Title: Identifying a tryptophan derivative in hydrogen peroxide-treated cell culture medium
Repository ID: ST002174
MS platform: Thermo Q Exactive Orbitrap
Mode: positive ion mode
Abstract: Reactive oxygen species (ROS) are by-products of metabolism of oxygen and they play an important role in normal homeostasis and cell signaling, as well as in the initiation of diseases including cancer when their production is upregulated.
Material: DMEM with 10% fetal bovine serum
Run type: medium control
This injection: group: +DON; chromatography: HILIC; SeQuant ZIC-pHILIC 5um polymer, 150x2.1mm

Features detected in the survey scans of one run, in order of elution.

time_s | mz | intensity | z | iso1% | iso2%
1315 | 157.0282 | 3.1e4 | - | - | -
1325 | 140.0211 | 3.0e4 | - | - | -
1326 | 139.0501 | 6.6e4 | - | - | -
1329 | 124.0413 | 1.2e5 | - | - | -
1330 | 143.0483 | 4.4e4 | - | - | -
1337 | 124.0413 | 1.1e5 | - | - | -
1337 | 116.0021 | 5.4e4 | - | - | -
1347 | 375.9362 | 3.5e4 | - | - | -
1348 | 212.0396 | 5.5e4 | - | - | -
1351 | 250.0502 | 1.3e5 | - | - | -
1351 | 198.0004 | 7.6e4 | - | - | -
1351 | 121.9663 | 3.2e4 | - | - | -
1357 | 351.9364 | 3.4e4 | - | - | -
1359 | 212.0379 | 5.8e4 | - | - | -
1359 | 297.9592 | 3.7e4 | - | - | -
1361 | 197.0164 | 1.1e5 | - | - | -
1361 | 193.0943 | 5.7e4 | - | - | -
1361 | 106.0866 | 3.1e4 | - | - | -
1364 | 124.0413 | 1.2e5 | - | - | -
1373 | 212.1512 | 5.6e4 | - | - | -
1379 | 291.6390 | 1.8e5 | - | - | -
1379 | 301.1461 | 9.9e4 | - | - | -
1379 | 100.0248 | 5.0e4 | - | - | -
1386 | 406.1882 | 2.8e5 | 2 | 30 | -
1386 | 120.0238 | 8.0e4 | - | - | -
1386 | 121.9581 | 4.1e4 | - | - | -
1387 | 174.0006 | 3.9e4 | - | - | -
1388 | 119.0397 | 2.6e5 | - | - | -
1390 | 397.1829 | 5.5e4 | - | - | -
1393 | 124.0413 | 1.1e5 | - | - | -
1394 | 96.9578 | 7.7e4 | - | - | -
1399 | 374.9024 | 3.9e4 | - | - | -
1402 | 212.1499 | 5.5e4 | - | - | -
1412 | 164.9202 | 1.0e5 | - | - | -
1413 | 124.0413 | 8.4e4 | - | - | -
1413 | 236.0721 | 3.0e4 | - | - | -
1415 | 292.0740 | 4.3e4 | - | - | -
1416 | 263.1454 | 1.5e5 | - | - | -
1430 | 219.9821 | 3.1e4 | - | - | -
1433 | 296.9251 | 3.1e4 | - | - | -
